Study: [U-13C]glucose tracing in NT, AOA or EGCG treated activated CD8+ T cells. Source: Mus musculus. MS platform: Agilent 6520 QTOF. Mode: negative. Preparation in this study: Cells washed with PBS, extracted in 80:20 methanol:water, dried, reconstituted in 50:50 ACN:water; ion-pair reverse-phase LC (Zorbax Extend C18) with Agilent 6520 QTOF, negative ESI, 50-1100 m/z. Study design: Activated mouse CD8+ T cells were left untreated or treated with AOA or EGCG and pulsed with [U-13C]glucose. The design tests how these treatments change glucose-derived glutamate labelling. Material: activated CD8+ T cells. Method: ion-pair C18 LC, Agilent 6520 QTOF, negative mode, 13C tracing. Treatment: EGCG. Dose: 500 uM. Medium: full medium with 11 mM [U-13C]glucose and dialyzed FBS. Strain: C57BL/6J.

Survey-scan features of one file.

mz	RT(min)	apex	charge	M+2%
693.019	1.81	2.2e3	-	-
755.022	1.81	2.1e3	-	-
697.022	1.81	2.1e3	-	-
759.025	1.81	2.1e3	-	-
71.014	1.81	2.0e3	-	-
398.236	1.81	2.0e3	-	-
735.021	1.81	2.0e3	-	-
731.017	1.81	1.9e3	-	-
743.019	1.81	1.9e3	-	-
757.019	1.81	1.8e3	-	-
767.024	1.81	1.7e3	-	-
749.021	1.81	1.7e3	-	-
733.020	1.81	1.7e3	-	-
797.025	1.81	1.7e3	-	-
92.035	1.81	1.7e3	-	-
791.016	1.81	1.7e3	-	-
771.017	1.81	1.7e3	-	-
823.024	1.81	1.6e3	-	-
805.021	1.81	1.6e3	-	-
453.291	1.81	1.6e3	-	-
795.017	1.81	1.6e3	-	-
809.024	1.81	1.5e3	-	-
775.019	1.81	1.5e3	-	-
747.025	1.81	1.4e3	-	-
485.280	1.81	1.4e3	-	-
787.028	1.81	1.4e3	-	-
803.024	1.81	1.3e3	-	-
841.022	1.81	1.3e3	-	-
789.020	1.81	1.2e3	-	-
813.019	1.81	1.2e3	-	-
781.021	1.81	1.1e3	-	-
135.970	1.82	4.2e3	-	-
143.033	1.82	4.0e3	-	-
73.028	1.82	2.7e3	-	-
183.064	1.82	2.5e3	-	-
121.027	1.82	2.2e3	-	-
441.253	1.82	2.1e3	-	-
649.010	1.82	1.9e3	-	-
379.220	1.82	1.8e3	-	-
711.017	1.82	1.5e3	-	-
777.016	1.82	1.4e3	-	-
202.999	1.82	4.2e3	-	-
134.963	1.82	3.3e3	-	-
226.003	1.82	1.4e3	-	-
59.014	1.83	3.5e3	-	-
175.059	1.83	2.6e3	-	-
85.029	1.83	4.2e3	-	-
153.002	1.83	2.3e3	-	-
147.021	1.84	2.0e3	-	-
399.118	1.84	1.4e3	1	-
296.984	1.87	2.5e3	-	-
216.983	1.87	2.4e3	-	-
126.905	1.87	3.0e3	-	-
297.146	1.87	2.4e3	1	20
447.132	1.87	2.1e3	-	-
242.013	1.87	2.0e3	-	-
788.945	1.88	2.5e3	1	-
838.943	1.88	2.2e3	1	-
309.101	1.88	2.0e3	-	-
154.999	1.88	1.5e3	-	-
888.939	1.88	1.3e3	-	-
343.137	1.88	1.2e3	-	-
71.014	1.88	4.4e3	-	-
396.980	1.88	2.7e3	-	-
202.997	1.88	2.6e3	-	-
421.972	1.88	2.1e3	-	-
371.975	1.88	1.7e3	-	-
730.962	1.88	1.4e3	-	-
265.072	1.88	1.3e3	-	-
247.136	1.88	1.2e3	-	-
738.951	1.89	1.6e3	-	-
680.967	1.89	1.4e3	-	-
202.054	1.89	1.4e3	-	-
399.979	1.89	1.2e3	-	-
207.011	1.89	4.3e3	-	-
185.026	1.89	3.4e3	-	-
239.059	1.89	3.3e3	-	-
193.090	1.89	1.8e3	-	-
457.235	1.89	1.2e3	-	-
124.991	1.90	2.5e3	-	-
199.007	1.90	1.5e3	-	-
273.013	1.90	1.3e3	-	-
259.003	1.91	1.2e3	-	-
254.079	1.92	2.0e3	-	-
219.105	1.93	2.6e3	-	-
171.011	1.93	3.9e3	1	-
332.095	1.93	1.6e3	-	-
339.006	1.94	1.3e3	-	-
161.045	1.94	2.6e3	-	-
437.016	1.94	1.2e3	-	-
296.990	1.95	1.9e3	-	-
241.008	1.96	1.8e3	-	-
323.010	1.96	1.5e3	-	-
413.007	1.96	1.4e3	-	-
119.035	1.96	3.3e3	-	-
194.993	1.96	1.1e3	-	-
361.004	1.97	1.1e3	-	-
182.989	1.97	2.3e3	-	-
339.000	1.97	1.2e3	-	-
357.003	1.98	1.3e3	-	-
345.002	1.98	1.3e3	-	-
223.011	1.98	1.1e3	-	-
276.994	1.98	1.6e3	-	-
307.000	1.98	1.2e3	-	-
296.987	1.98	2.7e3	-	-
423.005	1.98	1.5e3	-	-
379.002	1.98	1.2e3	-	-
246.999	1.98	1.2e3	-	-
333.006	1.98	1.2e3	-	-
264.997	1.99	1.6e3	-	-
309.000	1.99	1.6e3	-	-
343.003	1.99	1.5e3	-	-
375.002	1.99	1.3e3	-	-
319.007	1.99	1.3e3	-	-
283.007	1.99	1.3e3	-	-
389.003	1.99	1.3e3	-	-
218.992	1.99	1.3e3	-	-
399.009	1.99	1.2e3	-	-
397.008	1.99	1.1e3	-	-
447.011	1.99	1.1e3	-	-
259.002	1.99	2.0e3	-	-
337.016	1.99	1.5e3	-	-
351.003	1.99	1.4e3	-	-
330.999	1.99	1.4e3	-	-
437.010	1.99	1.3e3	-	-
395.003	1.99	1.2e3	-	-
401.010	1.99	1.2e3	-	-
328.998	1.99	1.2e3	-	-
425.009	1.99	1.2e3	-	-
347.008	1.99	1.2e3	-	-
383.012	2.00	1.4e3	-	-
223.015	2.00	1.3e3	-	-
289.007	2.00	1.2e3	-	-
133.050	2.00	1.2e3	-	-
301.001	2.00	1.2e3	-	-
349.006	2.00	1.1e3	-	-
226.992	2.00	2.3e3	-	-
244.996	2.00	1.6e3	-	-
417.010	2.00	1.4e3	-	-
281.004	2.00	1.3e3	-	-
415.006	2.00	1.2e3	-	-
287.003	2.00	1.2e3	-	-
423.010	2.00	1.2e3	-	-
291.006	2.00	1.9e3	-	-
323.006	2.00	1.6e3	-	-
194.996	2.00	1.6e3	-	-
419.014	2.00	1.2e3	1	-
130.993	2.00	1.2e3	-	-
369.012	2.00	1.2e3	-	-
299.008	2.01	1.1e3	-	-
381.005	2.01	1.1e3	-	-
341.003	2.01	1.9e3	-	-
273.013	2.01	1.7e3	-	-
305.010	2.01	1.3e3	-	-
361.000	2.01	1.3e3	-	-
343.005	2.01	1.2e3	-	-
209.004	2.02	2.2e3	-	-
355.012	2.02	1.7e3	-	-
373.006	2.02	1.6e3	-	-
268.998	2.02	1.5e3	-	-
405.009	2.02	1.5e3	1	-
359.003	2.02	1.4e3	-	-
267.010	2.02	1.3e3	-	-
301.005	2.02	1.3e3	-	-
193.061	2.02	1.3e3	-	-
431.008	2.02	1.2e3	-	-
451.015	2.02	1.2e3	-	-
92.034	2.02	1.2e3	-	-
116.006	2.02	2.7e3	-	-
71.014	2.02	1.9e3	-	-
208.046	2.02	1.3e3	-	-
284.999	2.02	1.1e3	-	-
118.013	2.03	3.4e3	-	-
177.000	2.03	1.7e3	-	-
110.975	2.03	1.4e3	-	-
171.065	2.04	1.2e3	-	-
145.004	2.04	3.0e3	-	-
311.016	2.04	1.3e3	-	-
117.018	2.05	1.4e3	-	-
131.034	2.05	2.4e3	-	-
311.168	2.07	1.1e3	-	-
226.986	2.07	3.0e3	-	-
223.019	2.07	1.2e3	-	-
393.002	2.07	1.1e3	-	-
296.987	2.08	2.7e3	-	-
114.991	2.08	2.2e3	-	-
296.984	2.08	2.5e3	-	-
152.999	2.08	1.7e3	-	-
308.998	2.08	1.3e3	-	-
333.089	2.09	1.1e3	-	-
209.004	2.10	1.2e3	-	-
283.110	2.11	3.1e3	-	-
245.984	2.13	2.0e3	-	-
281.003	2.13	1.3e3	-	-
307.004	2.14	1.1e3	-	-
296.984	2.16	2.8e3	-	-
129.017	2.16	1.3e3	-	-
244.995	2.18	1.5e3	-	-
146.966	2.18	3.8e3	-	-
330.998	2.19	1.1e3	-	-
